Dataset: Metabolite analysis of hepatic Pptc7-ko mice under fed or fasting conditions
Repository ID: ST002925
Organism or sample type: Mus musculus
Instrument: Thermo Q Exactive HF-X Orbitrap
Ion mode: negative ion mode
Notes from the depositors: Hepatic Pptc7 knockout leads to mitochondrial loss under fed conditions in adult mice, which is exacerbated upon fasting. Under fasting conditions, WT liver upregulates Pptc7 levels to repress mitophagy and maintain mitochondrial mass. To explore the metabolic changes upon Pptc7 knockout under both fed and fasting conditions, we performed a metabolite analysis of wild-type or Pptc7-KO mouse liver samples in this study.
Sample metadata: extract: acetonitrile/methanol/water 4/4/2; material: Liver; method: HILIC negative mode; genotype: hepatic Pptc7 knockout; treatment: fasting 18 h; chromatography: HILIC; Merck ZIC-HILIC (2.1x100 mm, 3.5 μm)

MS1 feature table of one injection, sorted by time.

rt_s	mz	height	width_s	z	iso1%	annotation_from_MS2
660	235.9535	8.3e6	2	-	-
661	297.0651	9.0e6	4	-	-
662	232.9246	5.3e7	5	-	-
662	194.9054	4.1e7	6	-	-
662	82.9532	1.8e7	9	-	-
662	270.9255	1.5e7	3	-	-
662	310.9023	1.5e7	4	-	-
662	292.8917	1.4e7	4	-	-
662	292.9460	8.6e6	3	-	-
662	233.9241	7.4e6	5	1	12
662	84.9503	6.8e6	8	-	-
663	96.9592	4.7e8	4	1	0
663	174.9368	8.9e7	3	-	-
663	252.9148	4.0e7	3	-	-
663	629.1357	1.2e7	3	1	24
663	404.0510	6.8e6	3	1	11
664	124.0065	1.6e7	3	-	-
664	79.9564	1.5e7	3	-	-
664	253.0388	9.7e6	3	1	10
664	88.0395	7.6e6	2	-	-
665	174.0878	2.0e7	4	1	6
665	131.0818	1.6e7	4	1	6	C5H11N2O2-
666	182.0430	1.3e7	5	1	7
666	88.0395	1.1e7	3	1	4
666	160.0609	9.7e8	5	1	7
666	142.0502	4.7e7	5	1	6
666	116.0708	4.3e7	5	1	5	C5H10NO2-
667	289.0680	1.5e7	5	1	12
668	323.0288	5.1e8	4	1	10
668	112.9364	9.1e7	3	-	-
668	647.0653	1.5e7	3	1	22
668	114.9322	8.3e6	3	-	-
669	401.0062	1.5e8	3	1	12
669	382.9957	2.1e7	3	1	13
669	478.9837	2.7e7	4	1	18
670	266.9401	4.7e7	3	-	-
670	362.9282	8.4e6	3	1	17
671	188.9621	8.9e7	3	1	1
671	194.9054	3.3e7	13	-	-
671	110.9844	2.8e7	4	-	-
671	88.9871	6.9e6	4	-	-
672	310.9023	1.4e7	5	-	-
672	560.1410	1.4e7	3	1	20
672	292.8917	1.2e7	5	-	-
672	579.0281	2.1e8	3	1	17	Uridine 5'-diphosphoglucuronic acid, C15H22N2O18P2 [M-H]-
672	289.0101	7.9e7	3	1	4
672	402.9952	3.2e7	3	1	10
672	375.9927	1.5e7	3	2	26
672	289.5118	1.3e7	3	2	25
672	300.0010	1.3e7	3	1	6
672	386.0338	1.2e7	3	1	13
672	174.9369	6.7e6	3	-	-
673	426.0227	2.1e8	4	1	12
673	504.0002	6.5e7	3	1	15
673	448.0045	8.3e6	4	1	11
673	581.9775	7.6e6	3	1	21
673	225.0073	1.5e7	4	1	7	C6H9O7S-
674	88.9871	6.9e6	4	-	-
675	347.0402	5.9e7	4	1	11	Inosine-5'-monophosphate, C10H13N4O8P [M-H]-
675	79.9564	1.6e7	3	-	-
675	425.0176	1.3e7	4	-	-
675	325.5198	7.3e6	4	2	20
675	111.9464	7.3e6	3	-	-
675	220.1188	7.1e6	4	1	8
676	171.0059	5.7e8	4	1	3
676	343.0204	8.2e7	3	1	6
676	402.9872	5.2e7	3	1	10
676	78.9581	5.1e7	5	-	-
676	366.9659	1.7e7	3	1	10
676	270.9320	1.7e7	4	-	-
676	384.9768	1.2e7	3	1	8
676	444.9435	1.2e7	3	1	14
676	426.9327	1.1e7	3	1	17
677	248.9838	2.5e8	5	1	2
677	212.9623	7.4e7	5	1	2
677	230.9731	1.4e7	5	-	-
677	249.9834	9.6e6	5	-	-
677	348.9092	7.9e6	4	1	16
677	241.0024	6.9e6	4	1	7
677	79.9564	6.8e6	3	1	8
678	326.9614	5.7e7	6	-	-
678	371.5386	2.2e7	4	2	25
678	344.9719	8.9e6	5	1	10
678	422.9494	7.4e6	5	1	16
678	404.9387	7.0e6	6	1	16
678	146.0452	3.6e7	4	1	5
678	191.0193	3.4e7	5	1	7	Citric acid, C6H8O7 [M-H]-
678	190.0353	1.3e7	3	1	7
679	229.0118	5.3e7	3	1	5	C5H10O8P-
679	306.9895	1.4e7	3	1	5
679	270.9683	7.9e6	3	1	4
680	214.0483	8.7e7	4	1	5
680	208.9343	1.2e7	15	-	-
680	124.0065	1.0e7	15	-	-
680	604.0707	8.8e6	3	1	20	C16H24N5O16P2-
683	235.9535	2.3e7	12	-	-
683	370.8690	1.6e7	13	1	24
684	79.9564	9.1e6	4	-	-
687	288.1456	1.4e7	4	1	13
687	145.0499	1.3e7	5	1	7
